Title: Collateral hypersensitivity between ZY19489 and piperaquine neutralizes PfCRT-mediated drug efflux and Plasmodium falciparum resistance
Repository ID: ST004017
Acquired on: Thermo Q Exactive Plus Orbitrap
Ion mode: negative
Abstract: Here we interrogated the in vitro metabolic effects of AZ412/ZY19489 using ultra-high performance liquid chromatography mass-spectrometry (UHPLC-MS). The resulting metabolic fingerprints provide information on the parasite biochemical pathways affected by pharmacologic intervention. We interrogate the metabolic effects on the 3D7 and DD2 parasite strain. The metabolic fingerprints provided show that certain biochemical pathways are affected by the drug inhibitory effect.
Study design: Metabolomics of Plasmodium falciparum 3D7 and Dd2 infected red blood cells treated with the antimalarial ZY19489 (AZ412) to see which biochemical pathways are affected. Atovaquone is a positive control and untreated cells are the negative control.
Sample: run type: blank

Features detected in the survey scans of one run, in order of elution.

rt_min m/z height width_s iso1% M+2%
17.68 332.209 1.2e5 8 17 -
17.68 264.034 8.6e4 68 - -
17.69 250.182 3.7e5 7 15 -
17.69 288.146 2.5e5 6 14 -
17.69 321.182 1.1e5 7 16 -
17.70 338.198 2.1e5 8 21 -
17.70 289.128 1.1e5 5 12 -
17.70 379.297 1.1e5 7 23 -
17.70 269.188 1.0e5 12 - -
17.70 277.192 8.9e4 8 20 -
17.70 288.132 6.1e4 5 - -
17.71 293.140 2.8e5 7 16 -
17.72 273.171 7.0e4 8 - -
17.73 270.135 3.4e5 10 - -
17.75 318.154 4.7e5 6 11 4
17.75 317.158 2.2e5 6 9 24
17.75 334.149 1.6e5 6 11 -
17.75 294.133 1.1e5 6 15 -
17.75 333.153 7.4e4 6 - -
17.75 441.298 7.2e4 6 22 -
17.75 459.307 6.8e4 6 20 -
17.75 410.076 5.7e4 5 - -
17.76 439.282 2.7e5 5 25 -
17.76 455.277 1.2e5 5 22 -
17.76 422.303 9.0e4 4 26 -
17.77 253.156 1.2e5 8 13 -
17.77 307.240 8.4e4 6 17 -
17.77 427.318 6.0e4 6 22 -
17.79 328.250 7.4e4 8 - -
17.81 260.187 7.2e4 34 - -
17.82 332.262 2.6e5 6 19 8
17.82 356.208 2.5e5 8 22 -
17.82 266.213 1.2e5 7 16 -
17.82 376.269 1.1e5 6 16 -
17.82 352.248 9.3e4 6 18 -
17.82 499.412 6.1e4 6 28 -
17.82 331.266 5.7e4 6 - -
17.83 281.224 7.5e4 7 - -
17.83 256.167 6.3e4 6 - -
17.84 260.151 4.8e5 6 13 -
17.84 286.130 1.3e5 7 14 -
17.84 453.443 7.3e4 6 28 -
17.85 338.271 3.4e5 6 23 -
17.86 302.161 1.1e5 19 - -
17.86 357.030 6.0e4 4 - -
17.88 261.134 4.8e5 5 13 -
17.88 282.244 3.7e5 5 20 -
17.88 551.060 9.6e4 4 - -
17.88 279.019 9.5e4 5 - -
17.88 553.057 7.2e4 4 - -
17.89 282.135 3.9e5 6 12 -
17.89 368.150 1.9e5 5 - -
17.89 367.154 1.6e5 5 - -
17.89 338.022 7.6e4 5 - -
17.89 411.161 6.4e4 5 - -
17.89 325.177 5.9e4 8 - -
17.89 509.287 3.3e5 3 24 -
17.89 278.117 1.8e5 6 - -
17.89 502.179 1.4e5 3 28 31
17.89 497.287 9.4e4 5 29 -
17.89 524.161 7.8e4 3 - -
17.90 370.146 1.6e5 5 - -
17.90 481.293 1.5e5 17 31 -
17.90 369.150 1.3e5 5 - -
17.90 505.329 6.3e4 6 - -
17.90 462.297 6.2e4 5 - -
17.90 521.324 5.5e4 8 - -
17.91 330.177 3.7e5 9 - -
17.91 385.271 3.3e5 6 20 -
17.91 400.235 2.9e5 9 21 -
17.91 288.163 2.9e5 5 - -
17.91 413.294 2.1e5 6 - -
17.91 399.251 1.9e5 8 23 -
17.91 523.339 1.9e5 7 30 -
17.91 467.277 1.6e5 6 27 -
17.91 358.170 1.4e5 6 - -
17.91 459.308 1.3e5 7 31 -
17.91 466.329 1.1e5 5 - -
17.91 539.334 1.1e5 7 - -
17.91 513.318 9.7e4 6 - -
17.91 553.350 8.0e4 6 - -
17.91 262.122 8.0e4 6 - -
17.91 524.371 7.7e4 8 30 -
17.91 507.288 7.7e4 3 - -
17.91 427.282 7.6e4 6 - -
17.91 335.165 7.3e4 5 - -
17.91 485.324 6.8e4 8 - -
17.91 512.334 6.6e4 6 - -
17.91 552.439 6.5e4 6 - -
17.91 425.266 6.3e4 6 - -
17.91 624.533 6.2e4 6 - -
17.91 418.185 6.2e4 5 - -
17.91 470.324 6.1e4 9 - -
17.91 451.282 6.0e4 6 - -
17.91 543.402 5.8e4 4 - -
17.91 416.189 5.5e4 8 - -
17.92 424.092 4.6e5 6 13 -
17.92 441.334 4.5e5 6 25 -
17.92 473.324 3.5e5 8 24 -
17.92 403.173 3.4e5 8 13 12
